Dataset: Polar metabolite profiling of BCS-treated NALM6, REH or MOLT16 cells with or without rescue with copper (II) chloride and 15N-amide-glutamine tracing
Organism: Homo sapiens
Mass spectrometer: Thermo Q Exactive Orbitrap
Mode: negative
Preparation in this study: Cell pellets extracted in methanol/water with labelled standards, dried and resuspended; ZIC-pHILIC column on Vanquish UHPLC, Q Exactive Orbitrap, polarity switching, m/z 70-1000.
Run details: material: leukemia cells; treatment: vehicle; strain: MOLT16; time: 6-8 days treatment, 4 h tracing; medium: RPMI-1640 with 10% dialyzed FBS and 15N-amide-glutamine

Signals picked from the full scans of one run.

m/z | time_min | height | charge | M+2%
684.109 | 19.34 | 1.4e5 | - | -
122.974 | 19.36 | 3.1e5 | - | -
188.932 | 19.36 | 2.9e5 | - | -
228.843 | 19.36 | 2.6e5 | - | -
873.714 | 19.36 | 2.0e5 | - | -
163.017 | 19.39 | 3.5e5 | - | -
122.965 | 19.39 | 2.9e5 | - | -
792.743 | 19.39 | 1.8e5 | - | -
123.006 | 19.39 | 1.7e5 | - | -
101.990 | 19.39 | 1.6e5 | - | -
162.906 | 19.44 | 2.6e5 | - | -
803.070 | 19.44 | 2.2e5 | - | -
228.839 | 19.44 | 1.9e5 | - | -
754.751 | 19.44 | 1.7e5 | - | -
229.022 | 19.44 | 1.6e5 | - | -
951.189 | 19.44 | 1.5e5 | - | -
803.404 | 19.44 | 1.4e5 | - | -
979.343 | 19.46 | 2.5e5 | - | -
200.959 | 19.46 | 2.3e5 | - | -
122.965 | 19.46 | 1.8e5 | - | -
931.025 | 19.46 | 1.7e5 | - | -
80.012 | 19.51 | 1.5e6 | - | -
817.397 | 19.51 | 1.4e5 | - | -
865.373 | 19.61 | 2.2e5 | - | -
878.708 | 19.61 | 2.0e5 | - | -
808.061 | 19.61 | 1.5e5 | - | -
794.730 | 19.61 | 1.4e5 | - | -
746.746 | 19.63 | 4.0e5 | 1 | -
799.728 | 19.63 | 2.8e5 | 1 | -
779.731 | 19.63 | 2.7e5 | 1 | -
587.799 | 19.63 | 2.3e5 | 1 | -
830.051 | 19.63 | 1.8e5 | - | -
885.696 | 19.63 | 1.6e5 | 1 | -
958.675 | 19.63 | 1.6e5 | - | -
673.767 | 19.65 | 3.9e5 | 1 | -
693.763 | 19.65 | 3.4e5 | 1 | -
620.785 | 19.66 | 4.6e5 | 1 | -
726.749 | 19.66 | 4.1e5 | 1 | -
640.781 | 19.66 | 3.9e5 | - | -
99.009 | 19.66 | 3.5e5 | - | -
852.712 | 19.66 | 2.5e5 | - | -
832.714 | 19.66 | 2.2e5 | - | -
905.692 | 19.66 | 2.0e5 | - | -
567.802 | 19.68 | 2.7e5 | 1 | -
408.856 | 19.68 | 7.1e5 | 1 | -
355.874 | 19.68 | 6.1e5 | 1 | -
840.700 | 19.68 | 5.2e5 | 1 | -
375.870 | 19.68 | 4.7e5 | 1 | -
946.665 | 19.68 | 3.3e5 | - | -
562.800 | 19.68 | 2.9e5 | - | -
648.768 | 19.68 | 2.2e5 | 1 | -
754.731 | 19.68 | 2.1e5 | - | -
701.750 | 19.68 | 1.9e5 | - | -
787.717 | 19.68 | 1.8e5 | - | -
860.697 | 19.68 | 1.4e5 | - | -
807.715 | 19.68 | 1.4e5 | - | -
628.772 | 19.71 | 5.2e5 | 1 | 7
734.736 | 19.71 | 4.0e5 | - | -
595.786 | 19.71 | 2.5e5 | 1 | -
681.754 | 19.71 | 2.3e5 | - | -
742.723 | 19.71 | 1.7e5 | - | -
456.835 | 19.73 | 8.6e5 | 1 | -
522.807 | 19.73 | 5.2e5 | 1 | -
689.741 | 19.73 | 1.9e5 | 1 | -
416.843 | 19.73 | 1.7e6 | 1 | 5
856.675 | 19.73 | 3.1e5 | - | -
383.857 | 19.73 | 2.8e5 | - | -
750.710 | 19.73 | 2.6e5 | - | -
962.639 | 19.73 | 1.8e5 | - | -
709.737 | 19.73 | 1.8e5 | - | -
656.755 | 19.73 | 1.7e5 | 1 | -
603.773 | 19.73 | 1.6e5 | 1 | -
795.704 | 19.73 | 1.4e5 | - | -
363.861 | 19.75 | 2.7e5 | 1 | -
636.759 | 19.75 | 1.6e5 | 1 | -
310.878 | 19.76 | 2.0e6 | 1 | 7
350.871 | 19.76 | 1.6e6 | - | -
578.774 | 19.76 | 2.3e5 | 1 | 18
284.899 | 19.76 | 1.7e5 | - | -
978.614 | 19.76 | 1.6e5 | - | -
697.728 | 19.76 | 1.4e5 | 1 | -
644.746 | 19.78 | 3.5e5 | 1 | 9
424.830 | 19.78 | 3.3e5 | 1 | -
246.905 | 19.78 | 1.9e5 | - | -
652.733 | 19.78 | 1.5e5 | 1 | -
872.649 | 19.78 | 1.9e5 | - | -
472.809 | 19.80 | 5.4e5 | - | -
538.781 | 19.80 | 3.8e5 | 1 | 13
371.847 | 19.80 | 1.5e5 | 1 | -
432.817 | 19.81 | 1.1e6 | 1 | 11
99.009 | 19.81 | 3.2e5 | - | -
660.720 | 19.81 | 2.3e5 | 1 | 17
594.748 | 19.81 | 1.7e5 | 1 | 24
676.694 | 19.85 | 1.9e5 | 1 | 25
440.804 | 19.86 | 2.3e5 | 1 | -
